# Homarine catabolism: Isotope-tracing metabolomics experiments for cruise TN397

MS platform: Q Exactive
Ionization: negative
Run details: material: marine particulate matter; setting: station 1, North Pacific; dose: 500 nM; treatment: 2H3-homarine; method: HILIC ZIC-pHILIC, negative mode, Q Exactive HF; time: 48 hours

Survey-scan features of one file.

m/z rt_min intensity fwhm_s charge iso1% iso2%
199.073 9.02 4.4e4 11 - - -
82.960 9.02 4.3e4 9 - - -
65.997 9.04 2.4e5 13 - - -
76.987 9.04 1.7e5 15 - - -
201.077 9.04 5.7e4 15 - - -
115.014 9.04 5.3e4 8 - - -
174.025 9.04 4.1e4 31 - - -
175.062 9.05 2.0e5 13 - - -
84.019 9.05 1.7e5 9 - - -
80.024 9.05 9.5e4 9 - - -
104.024 9.05 9.5e4 6 - - -
152.046 9.05 8.9e4 15 - - -
140.046 9.05 7.7e4 12 - - -
94.003 9.05 7.3e4 7 - - -
210.078 9.05 5.9e4 15 - - -
188.015 9.05 5.7e4 16 - - -
195.044 9.05 5.5e4 26 - - -
61.037 9.05 5.3e4 17 - - -
213.074 9.05 4.7e4 13 - - -
331.919 9.05 4.3e4 30 - - -
480.909 9.05 4.1e4 6 - - -
209.060 9.05 3.9e4 8 - - -
66.008 9.07 4.3e5 6 - - -
148.051 9.07 3.6e5 10 - - -
122.035 9.07 3.4e5 14 - - -
172.028 9.07 2.1e5 6 - - -
135.067 9.07 1.5e5 7 - - -
99.019 9.07 1.5e5 45 - - -
160.062 9.07 1.5e5 6 - - -
200.094 9.07 1.2e5 6 - - -
225.089 9.07 1.0e5 7 - - -
179.057 9.07 9.6e4 7 - - -
202.073 9.07 9.5e4 8 - - -
186.043 9.07 8.7e4 6 - - -
173.046 9.07 8.4e4 7 - - -
232.924 9.07 7.9e4 36 - - -
117.019 9.07 7.5e4 8 - - -
96.921 9.07 7.4e4 21 - - -
193.073 9.07 6.7e4 8 - - -
213.089 9.07 6.4e4 6 - - -
178.062 9.07 6.4e4 13 - - -
158.046 9.07 6.1e4 7 - - -
109.051 9.07 6.0e4 15 - - -
151.062 9.07 5.9e4 13 - - -
188.057 9.07 5.8e4 13 - - -
126.030 9.07 5.6e4 16 - - -
139.050 9.07 5.4e4 13 - - -
148.062 9.07 5.4e4 32 - - -
110.024 9.07 5.3e4 15 - - -
166.061 9.07 5.2e4 12 - - -
228.089 9.07 4.6e4 9 - - -
156.056 9.07 4.4e4 38 - - -
187.073 9.07 4.3e4 10 - - -
227.070 9.07 4.3e4 7 - - -
184.028 9.07 4.3e4 6 - - -
256.094 9.07 4.2e4 6 - - -
203.093 9.07 3.9e4 6 - - -
188.041 9.07 3.8e4 5 - - -
115.029 9.09 4.1e4 13 - - -
129.892 9.12 7.3e4 30 - - -
288.909 9.12 7.2e4 29 - - -
155.001 9.13 1.2e5 61 - - -
61.005 9.13 4.4e4 13 - - -
70.945 9.18 5.3e5 15 - - -
97.972 9.18 1.0e5 30 - - -
61.017 9.19 2.9e5 5 - - -
259.936 9.19 9.9e4 17 - - -
248.766 9.19 4.7e4 28 - - -
61.998 9.22 6.6e4 30 - - -
74.961 9.22 4.4e4 16 - - -
139.937 9.24 3.9e4 29 - - -
117.019 9.25 4.2e4 29 - - -
178.061 9.25 4.0e4 6 - - -
160.027 9.27 3.9e4 7 - - -
210.059 9.29 1.1e5 15 - - -
109.941 9.29 5.2e4 65 - - -
93.020 9.30 8.4e4 16 - - -
112.014 9.30 8.3e4 21 - - -
247.061 9.32 6.3e4 75 - - -
96.019 9.32 5.4e4 11 - - -
214.081 9.32 5.4e4 17 - - -
68.024 9.32 5.2e4 22 - - -
98.035 9.32 5.1e4 6 - - -
142.040 9.32 4.9e4 23 - - -
63.999 9.32 4.4e4 40 - - -
91.029 9.33 5.0e5 17 - - -
162.077 9.33 9.0e4 32 - - -
108.056 9.33 6.3e4 22 - - -
228.070 9.33 4.2e4 28 - - -
73.016 9.33 4.0e4 17 - - -
135.055 9.35 6.0e4 9 - - -
174.067 9.35 4.0e4 17 - - -
94.924 9.36 3.7e5 57 - - -
188.093 9.36 5.5e4 64 - - -
61.017 9.38 4.1e5 11 - - -
80.916 9.39 4.9e5 8 - - -
61.027 9.39 5.4e4 13 - - -
480.909 9.39 5.2e4 15 - - -
248.766 9.39 4.1e4 11 - - -
215.009 9.41 4.1e4 51 - - -
